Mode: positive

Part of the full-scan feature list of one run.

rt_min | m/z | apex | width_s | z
7.55 | 386.166 | 2.1e1 | 6 | -
7.55 | 377.305 | 6.1e0 | 3 | -
7.55 | 144.982 | 5.1e0 | 6 | -
7.56 | 362.294 | 3.6e1 | 6 | -
7.56 | 159.118 | 3.0e1 | 6 | -
7.56 | 133.104 | 2.0e1 | 8 | -
7.56 | 1098.582 | 1.1e1 | 3 | -
7.56 | 661.485 | 6.1e0 | 5 | -
7.56 | 176.070 | 5.1e0 | 5 | -
7.56 | 583.310 | 2.0e0 | 5 | -
7.57 | 267.069 | 3.7e1 | 4 | -
7.57 | 625.469 | 1.5e1 | 3 | -
7.57 | 284.967 | 7.1e0 | 6 | -
7.57 | 117.074 | 5.1e0 | 4 | -
7.57 | 105.074 | 4.1e0 | 8 | -
7.58 | 367.156 | 2.6e1 | 5 | -
7.58 | 151.113 | 1.6e1 | 4 | -
7.58 | 130.011 | 8.1e0 | 6 | -
7.58 | 383.171 | 6.1e0 | 5 | -
7.59 | 135.079 | 3.0e0 | 5 | -
7.60 | 716.401 | 2.0e1 | 3 | -
7.60 | 303.909 | 4.1e0 | 4 | -
7.61 | 169.982 | 2.1e1 | 3 | -
7.61 | 114.968 | 1.3e1 | 4 | -
7.61 | 165.990 | 7.1e0 | 8 | -
7.61 | 102.012 | 6.8e0 | 4 | -
7.62 | 196.141 | 1.5e1 | 4 | -
7.62 | 112.950 | 5.2e0 | 3 | -
7.62 | 140.946 | 5.1e0 | 5 | -
7.63 | 150.137 | 9.2e0 | 7 | -
7.64 | 130.004 | 1.0e1 | 3 | -
7.64 | 135.079 | 3.0e0 | 5 | -
7.65 | 485.282 | 3.0e0 | 4 | -
7.66 | 139.990 | 2.0e1 | 6 | -
7.66 | 309.109 | 1.9e1 | 5 | -
7.66 | 121.102 | 1.3e1 | 3 | -
7.67 | 143.962 | 1.9e1 | 8 | -
7.67 | 187.956 | 4.8e0 | 3 | -
7.68 | 145.928 | 1.3e1 | 2 | -
7.68 | 107.084 | 5.1e0 | 5 | -
7.69 | 496.212 | 5.3e0 | 4 | -
7.70 | 165.137 | 5.1e0 | 3 | -
7.70 | 144.984 | 4.5e0 | 5 | -
7.71 | 141.004 | 1.0e1 | 7 | -
7.72 | 171.999 | 1.7e1 | 7 | -
7.72 | 112.516 | 6.1e0 | 7 | -
7.72 | 124.954 | 5.1e0 | 3 | -
7.73 | 156.974 | 1.4e1 | 4 | -
7.74 | 112.955 | 1.4e1 | 3 | -
7.74 | 113.017 | 1.0e1 | 5 | -
7.74 | 483.231 | 7.1e0 | 3 | -
7.75 | 101.065 | 6.1e0 | 4 | -
7.75 | 158.000 | 1.5e1 | 6 | -
7.75 | 140.964 | 7.1e0 | 5 | -
7.76 | 259.887 | 6.1e0 | 5 | -
7.76 | 149.020 | 4.4e0 | 6 | -
7.77 | 274.850 | 2.0e0 | 4 | -
7.78 | 143.039 | 7.1e0 | 4 | -
7.78 | 148.970 | 6.1e0 | 5 | -
7.78 | 114.078 | 3.0e0 | 4 | -
7.79 | 102.127 | 3.0e0 | 4 | -
7.81 | 115.966 | 2.2e1 | 10 | -
7.81 | 140.995 | 8.1e0 | 5 | -
7.81 | 201.004 | 7.1e0 | 6 | -
7.81 | 131.962 | 6.1e0 | 3 | -
7.81 | 139.990 | 1.4e1 | 4 | -
7.81 | 552.322 | 1.1e1 | 6 | -
7.82 | 112.966 | 1.2e1 | 2 | -
7.82 | 149.953 | 8.1e0 | 6 | -
7.82 | 204.968 | 7.1e0 | 3 | -
7.83 | 552.335 | 1.4e1 | 5 | -
7.83 | 213.877 | 6.1e0 | 4 | -
7.84 | 156.962 | 1.2e1 | 4 | -
7.84 | 102.013 | 7.1e0 | 6 | -
7.85 | 154.989 | 2.5e1 | 2 | -
7.85 | 524.262 | 5.1e0 | 5 | -
7.86 | 169.976 | 2.3e1 | 3 | -
7.86 | 143.959 | 1.7e1 | 5 | -
7.86 | 602.350 | 1.0e1 | 3 | -
7.86 | 117.961 | 8.1e0 | 5 | -
7.87 | 113.014 | 9.9e0 | 8 | -
7.87 | 617.224 | 6.1e0 | 3 | -
7.87 | 453.811 | 3.0e0 | 5 | -
7.89 | 111.983 | 2.7e1 | 7 | -
7.90 | 130.006 | 8.1e0 | 6 | -
7.91 | 531.300 | 2.9e1 | 5 | -
7.91 | 125.958 | 4.1e0 | 2 | -
7.91 | 102.029 | 4.1e0 | 11 | -
7.92 | 158.004 | 2.2e1 | 9 | -
7.92 | 115.968 | 2.1e1 | 4 | -
7.92 | 111.521 | 1.5e1 | 6 | -
7.92 | 636.216 | 1.3e1 | 3 | -
7.92 | 552.323 | 1.2e1 | 6 | -
7.92 | 168.987 | 2.0e0 | 4 | -
7.93 | 639.262 | 2.0e1 | 3 | -
7.93 | 547.289 | 1.6e1 | 6 | 1
7.93 | 115.964 | 1.5e1 | 8 | -
7.93 | 113.011 | 6.1e0 | 4 | -
7.93 | 482.265 | 4.1e0 | 4 | -
7.93 | 153.959 | 3.6e0 | 5 | -
7.93 | 576.193 | 3.0e0 | 4 | -
7.94 | 126.960 | 6.1e0 | 5 | -
7.94 | 114.019 | 2.0e0 | 3 | -
7.95 | 127.970 | 5.1e0 | 5 | -
7.95 | 129.963 | 4.1e0 | 5 | -
7.96 | 299.237 | 1.3e1 | 6 | -
7.97 | 257.224 | 1.0e1 | 5 | -
7.97 | 201.015 | 2.0e0 | 3 | -
7.97 | 155.983 | 3.0e0 | 4 | -
7.99 | 100.013 | 8.1e0 | 3 | -
8.00 | 117.958 | 7.1e0 | 4 | -
8.00 | 153.005 | 3.0e0 | 5 | -
8.01 | 130.009 | 9.1e0 | 10 | -
8.01 | 112.955 | 9.1e0 | 3 | -
8.01 | 116.974 | 5.1e0 | 5 | -
8.02 | 681.259 | 6.1e0 | 5 | -
8.02 | 156.009 | 2.0e0 | 5 | -
8.02 | 639.240 | 1.3e1 | 4 | -
8.02 | 143.959 | 1.2e1 | 3 | -
8.03 | 241.887 | 1.7e1 | 3 | -
8.03 | 156.971 | 1.7e1 | 7 | -
8.03 | 101.070 | 5.1e0 | 6 | -
8.04 | 115.968 | 2.0e1 | 4 | -
8.04 | 165.986 | 1.2e1 | 5 | -
8.04 | 113.014 | 1.1e1 | 3 | -
8.04 | 102.014 | 4.3e0 | 9 | -
8.05 | 115.964 | 1.9e1 | 4 | -
8.05 | 101.008 | 4.1e0 | 5 | -
8.06 | 583.327 | 3.0e0 | 4 | -
8.07 | 127.963 | 2.0e0 | 4 | -
8.08 | 547.263 | 9.1e0 | 3 | -
8.08 | 130.004 | 9.0e0 | 7 | -
8.08 | 169.975 | 1.7e1 | 7 | -
8.08 | 100.016 | 5.2e0 | 4 | -
8.08 | 256.896 | 4.1e0 | 4 | -
8.09 | 159.968 | 1.5e1 | 9 | -
8.10 | 111.988 | 2.7e1 | 4 | -
8.10 | 153.989 | 7.4e0 | 4 | -
8.10 | 274.842 | 2.0e0 | 4 | -
8.11 | 154.990 | 2.1e1 | 7 | -
8.11 | 149.026 | 8.1e0 | 3 | -
8.11 | 153.131 | 3.0e0 | 5 | -
8.12 | 241.896 | 1.8e1 | 5 | -
8.12 | 112.515 | 1.3e1 | 3 | -
8.13 | 100.509 | 2.5e1 | 48 | -
8.13 | 184.989 | 1.4e1 | 5 | -
8.13 | 156.976 | 1.4e1 | 6 | -
8.13 | 112.955 | 1.3e1 | 6 | -
8.13 | 102.017 | 8.1e0 | 5 | -
8.13 | 110.521 | 7.1e0 | 6 | -
8.14 | 143.961 | 1.6e1 | 12 | -
8.15 | 236.946 | 9.1e0 | 8 | -
8.16 | 169.979 | 2.3e1 | 10 | -
8.17 | 102.123 | 3.0e0 | 4 | -
8.18 | 111.519 | 1.5e1 | 6 | -
8.18 | 130.009 | 1.2e1 | 4 | -
8.18 | 149.958 | 7.6e0 | 3 | -
8.19 | 204.972 | 4.1e0 | 4 | -
8.19 | 186.004 | 2.0e0 | 3 | -
8.19 | 159.965 | 1.9e1 | 10 | -
8.21 | 139.993 | 2.4e1 | 3 | -
8.21 | 102.129 | 5.1e0 | 4 | -
8.24 | 113.015 | 6.1e0 | 4 | -
8.24 | 154.995 | 2.2e1 | 5 | -
8.24 | 179.000 | 2.0e0 | 4 | -
8.25 | 143.956 | 1.7e1 | 4 | -
8.25 | 199.188 | 2.0e0 | 4 | -
8.26 | 100.012 | 1.0e1 | 11 | -
8.26 | 236.940 | 9.1e0 | 4 | -
8.26 | 121.962 | 2.0e0 | 4 | -
8.27 | 111.984 | 2.3e1 | 8 | -
8.27 | 129.955 | 6.1e0 | 5 | -
8.27 | 101.009 | 5.1e0 | 2 | -
8.27 | 370.822 | 4.1e0 | 4 | -
8.28 | 184.984 | 2.1e1 | 5 | -
8.28 | 110.963 | 3.0e0 | 3 | -
8.28 | 262.881 | 2.5e0 | 4 | -
8.29 | 193.158 | 6.1e0 | 7 | -
8.29 | 213.881 | 3.0e0 | 4 | -
8.29 | 131.938 | 3.0e0 | 3 | -
8.30 | 146.974 | 3.0e0 | 4 | -
8.30 | 199.188 | 2.0e0 | 4 | -
8.31 | 111.518 | 1.6e1 | 7 | -
8.32 | 159.971 | 1.9e1 | 3 | -
8.32 | 126.955 | 8.1e0 | 4 | -
8.32 | 149.957 | 8.1e0 | 3 | -
8.32 | 117.934 | 6.1e0 | 6 | -
8.33 | 176.972 | 5.1e0 | 4 | -
8.34 | 144.980 | 8.1e0 | 4 | -
8.34 | 229.205 | 6.1e0 | 6 | -
8.35 | 111.985 | 2.7e1 | 3 | -
8.35 | 102.031 | 4.9e0 | 8 | -
8.35 | 183.991 | 4.1e0 | 3 | -
8.35 | 149.139 | 3.5e0 | 3 | -
8.35 | 258.891 | 1.6e1 | 4 | -
8.35 | 143.955 | 1.4e1 | 3 | -
8.35 | 406.814 | 3.0e0 | 4 | -
8.36 | 112.958 | 6.9e0 | 3 | -
8.36 | 101.507 | 5.1e0 | 6 | -
8.37 | 158.006 | 2.0e1 | 10 | -
8.37 | 102.125 | 4.1e0 | 8 | -
8.37 | 103.964 | 2.0e0 | 5 | -
8.38 | 114.976 | 1.2e1 | 5 | -
8.38 | 112.084 | 3.0e0 | 4 | -
8.38 | 204.976 | 3.0e0 | 5 | -
8.38 | 109.018 | 3.0e0 | 5 | -
8.39 | 125.967 | 5.8e0 | 4 | -
8.39 | 149.953 | 4.1e0 | 4 | -
8.39 | 366.154 | 3.0e0 | 4 | -
8.40 | 154.989 | 2.4e1 | 3 | -
8.41 | 138.979 | 3.0e0 | 8 | -
8.41 | 171.996 | 1.5e1 | 11 | -
8.42 | 293.219 | 6.1e0 | 4 | -
8.42 | 427.115 | 3.0e0 | 5 | -
8.42 | 114.081 | 2.0e0 | 5 | -
8.43 | 111.522 | 1.2e1 | 3 | -
8.44 | 110.018 | 3.4e1 | 36 | -
8.44 | 115.967 | 2.7e1 | 11 | -
8.44 | 241.886 | 1.8e1 | 4 | -
8.44 | 117.965 | 1.1e1 | 3 | -
8.44 | 112.520 | 1.0e1 | 3 | -
8.44 | 137.967 | 6.1e0 | 5 | -
8.44 | 153.122 | 2.0e0 | 4 | -
8.46 | 139.988 | 2.4e1 | 5 | -
8.46 | 130.006 | 1.0e1 | 8 | -
8.46 | 110.524 | 5.9e0 | 10 | -
8.46 | 184.987 | 1.8e1 | 7 | -
8.48 | 126.960 | 6.1e0 | 4 | -
8.49 | 111.982 | 2.4e1 | 6 | -
8.49 | 145.927 | 1.1e1 | 5 | -
8.49 | 145.958 | 9.4e0 | 6 | -
8.49 | 149.951 | 7.1e0 | 4 | -
8.52 | 169.978 | 2.0e1 | 5 | -
8.52 | 140.996 | 1.4e1 | 4 | -
8.52 | 109.519 | 2.0e0 | 6 | -
8.53 | 154.991 | 2.0e1 | 3 | -
8.53 | 406.809 | 3.0e0 | 2 | -
8.54 | 129.950 | 5.1e0 | 4 | -
8.54 | 101.514 | 4.1e0 | 4 | -
8.55 | 102.033 | 7.1e0 | 6 | -
8.56 | 114.968 | 1.1e1 | 7 | -
8.56 | 124.955 | 4.1e0 | 4 | -
8.57 | 313.896 | 4.1e0 | 4 | -
8.57 | 149.024 | 3.0e0 | 5 | -
8.59 | 228.198 | 5.1e0 | 5 | -
8.60 | 139.988 | 2.4e1 | 10 | -
8.61 | 102.099 | 3.9e0 | 3 | -
8.61 | 127.980 | 3.0e0 | 5 | -
8.62 | 111.518 | 1.6e1 | 11 | -
8.62 | 100.956 | 4.1e0 | 10 | -
8.63 | 187.960 | 1.0e1 | 4 | -
8.63 | 144.988 | 9.5e0 | 2 | -
8.63 | 181.986 | 2.0e0 | 4 | -
8.63 | 112.956 | 1.3e1 | 6 | -
8.64 | 100.513 | 1.6e1 | 4 | -
8.65 | 158.003 | 1.5e1 | 5 | -
8.65 | 110.520 | 6.1e0 | 4 | -
8.66 | 130.008 | 1.3e1 | 7 | -
8.66 | 101.008 | 5.1e0 | 7 | -
8.67 | 154.989 | 2.2e1 | 3 | -
8.67 | 142.992 | 8.1e0 | 6 | -
8.67 | 101.506 | 5.1e0 | 8 | -
8.68 | 100.014 | 9.7e0 | 9 | -
8.68 | 111.984 | 2.4e1 | 7 | -
8.69 | 111.518 | 1.6e1 | 3 | -
8.69 | 112.518 | 7.1e0 | 3 | -
8.69 | 122.966 | 3.0e0 | 4 | -
8.70 | 115.966 | 2.2e1 | 6 | -
8.71 | 199.992 | 1.0e1 | 6 | -
8.72 | 100.508 | 2.6e1 | 21 | -
8.72 | 143.963 | 2.0e1 | 6 | -
8.72 | 109.967 | 3.0e0 | 5 | -
8.73 | 149.948 | 7.1e0 | 4 | -
8.73 | 313.906 | 6.1e0 | 3 | -
8.74 | 187.962 | 9.1e0 | 4 | -
8.74 | 165.993 | 7.1e0 | 5 | -
8.75 | 129.951 | 4.1e0 | 7 | -
8.76 | 159.969 | 2.1e1 | 11 | -
8.76 | 111.987 | 2.0e1 | 5 | -
8.76 | 176.966 | 6.5e0 | 6 | -
8.76 | 127.962 | 3.0e0 | 5 | -
8.76 | 406.809 | 2.0e0 | 6 | -
8.77 | 453.810 | 2.0e0 | 9 | -
8.78 | 153.131 | 2.0e0 | 5 | -
8.79 | 275.887 | 7.1e0 | 4 | -
8.80 | 113.017 | 1.3e1 | 4 | -
8.80 | 146.972 | 3.0e0 | 3 | -
8.81 | 109.023 | 4.1e0 | 4 | -
8.83 | 100.509 | 2.4e1 | 2 | -
8.83 | 111.983 | 2.4e1 | 11 | -
8.84 | 129.959 | 4.1e0 | 5 | -
8.85 | 282.909 | 1.0e1 | 4 | -
8.85 | 125.986 | 3.0e0 | 6 | -
8.85 | 100.943 | 2.0e0 | 6 | -
8.85 | 142.987 | 6.1e0 | 3 | -
8.86 | 111.521 | 1.8e1 | 9 | -
8.86 | 114.973 | 1.2e1 | 8 | -
8.87 | 149.958 | 8.6e0 | 5 | -
8.87 | 109.027 | 3.0e0 | 5 | -
8.88 | 184.987 | 2.0e1 | 7 | -
8.88 | 179.999 | 2.0e0 | 5 | -
8.89 | 258.891 | 1.4e1 | 4 | -
8.89 | 127.963 | 4.1e0 | 6 | -
8.90 | 112.520 | 1.5e1 | 5 | -
8.90 | 110.521 | 5.1e0 | 5 | -
8.90 | 122.968 | 2.0e0 | 3 | -
8.90 | 199.991 | 6.2e0 | 4 | -
8.90 | 223.985 | 6.1e0 | 4 | -
8.91 | 235.172 | 3.0e0 | 3 | -
8.93 | 100.509 | 2.6e1 | 31 | -
8.93 | 139.985 | 2.2e1 | 3 | -
8.93 | 111.520 | 1.6e1 | 7 | -
8.94 | 143.961 | 1.8e1 | 7 | -
8.94 | 158.005 | 1.7e1 | 9 | -
8.94 | 114.980 | 9.1e0 | 6 | -
8.94 | 165.984 | 6.7e0 | 6 | -
8.94 | 147.971 | 4.1e0 | 4 | -
8.96 | 102.124 | 4.1e0 | 4 | -
8.96 | 169.978 | 1.8e1 | 3 | -
8.96 | 112.080 | 2.0e0 | 4 | -
8.97 | 115.968 | 1.6e1 | 6 | -
8.97 | 112.955 | 1.3e1 | 8 | -
8.97 | 112.837 | 2.0e0 | 3 | -
8.98 | 153.983 | 7.1e0 | 4 | -
8.98 | 109.520 | 5.1e0 | 6 | -
8.99 | 165.993 | 9.7e0 | 7 | -
8.99 | 127.966 | 7.1e0 | 3 | -
8.99 | 476.246 | 6.1e0 | 2 | -
9.01 | 102.091 | 4.2e0 | 3 | -
9.01 | 171.999 | 1.5e1 | 3 | -
9.01 | 112.520 | 1.1e1 | 7 | -
9.02 | 154.995 | 2.4e1 | 4 | -
9.02 | 142.950 | 4.1e0 | 3 | -
9.02 | 114.013 | 3.0e0 | 3 | -
9.02 | 102.951 | 2.0e0 | 4 | -
9.03 | 156.963 | 1.0e1 | 9 | -
9.03 | 268.118 | 8.1e0 | 5 | -
9.03 | 101.010 | 5.1e0 | 3 | -
9.04 | 159.961 | 1.3e1 | 5 | -
9.04 | 100.009 | 7.1e0 | 5 | -
9.04 | 446.255 | 5.1e0 | 4 | -
9.04 | 112.085 | 2.0e0 | 3 | -
9.05 | 121.065 | 3.4e1 | 10 | -
9.05 | 110.021 | 2.5e1 | 7 | -
9.05 | 369.173 | 1.5e1 | 3 | -
9.05 | 488.264 | 1.4e1 | 6 | -
9.05 | 200.983 | 6.1e0 | 5 | -
9.06 | 102.131 | 6.1e0 | 6 | -
9.06 | 284.910 | 4.1e0 | 4 | -
9.06 | 147.937 | 4.1e0 | 2 | -
9.07 | 115.968 | 2.2e1 | 4 | -
9.07 | 113.017 | 1.0e1 | 5 | -
9.08 | 433.242 | 2.0e1 | 3 | -
9.08 | 114.969 | 1.1e1 | 5 | -
9.08 | 102.016 | 7.1e0 | 5 | -
9.08 | 124.948 | 4.1e0 | 6 | -
9.11 | 105.070 | 3.7e1 | 4 | -
9.11 | 100.015 | 1.1e1 | 6 | -
9.11 | 149.959 | 9.1e0 | 4 | -
9.11 | 187.971 | 5.4e0 | 3 | -
9.12 | 154.983 | 1.7e1 | 4 | -
9.12 | 420.234 | 1.3e1 | 5 | -
9.12 | 129.056 | 6.1e0 | 3 | -
9.13 | 143.964 | 1.7e1 | 8 | -
9.14 | 386.209 | 5.1e0 | 4 | -
9.16 | 174.952 | 4.1e0 | 5 | -
9.16 | 188.972 | 4.1e0 | 2 | -
9.17 | 111.983 | 2.3e1 | 10 | -
9.17 | 139.018 | 3.0e0 | 4 | -
9.17 | 156.963 | 1.3e1 | 5 | -
9.18 | 467.210 | 5.8e0 | 6 | -
9.19 | 113.013 | 1.1e1 | 10 | -
9.20 | 791.419 | 6.1e0 | 5 | -
9.20 | 202.980 | 4.0e0 | 5 | -
9.20 | 440.117 | 2.0e0 | 4 | -
9.21 | 115.968 | 2.4e1 | 9 | -
9.22 | 114.079 | 3.7e0 | 5 | -
9.23 | 121.070 | 2.3e1 | 3 | -
9.23 | 433.242 | 1.9e1 | 4 | -
9.23 | 110.517 | 7.1e0 | 5 | -
9.23 | 154.995 | 1.8e1 | 6 | -
9.23 | 486.097 | 1.5e1 | 8 | -
9.23 | 140.996 | 1.1e1 | 8 | -
9.23 | 147.962 | 5.1e0 | 4 | -
9.23 | 201.978 | 5.1e0 | 3 | -
9.23 | 102.129 | 3.5e0 | 6 | -
9.24 | 143.959 | 1.7e1 | 9 | -
9.24 | 466.227 | 1.6e1 | 4 | -
9.24 | 171.993 | 1.2e1 | 8 | -
9.24 | 102.088 | 3.0e0 | 5 | -
9.24 | 430.218 | 3.0e0 | 5 | -
9.25 | 474.250 | 3.4e1 | 3 | -
9.25 | 105.074 | 3.0e1 | 4 | -
9.26 | 419.223 | 2.8e1 | 4 | -
9.26 | 389.192 | 1.7e1 | 3 | -
9.28 | 169.980 | 2.4e1 | 11 | -
9.28 | 130.013 | 7.1e0 | 5 | -
9.28 | 124.951 | 3.6e0 | 6 | -
9.28 | 100.010 | 7.1e0 | 10 | -
9.29 | 158.006 | 1.3e1 | 4 | -
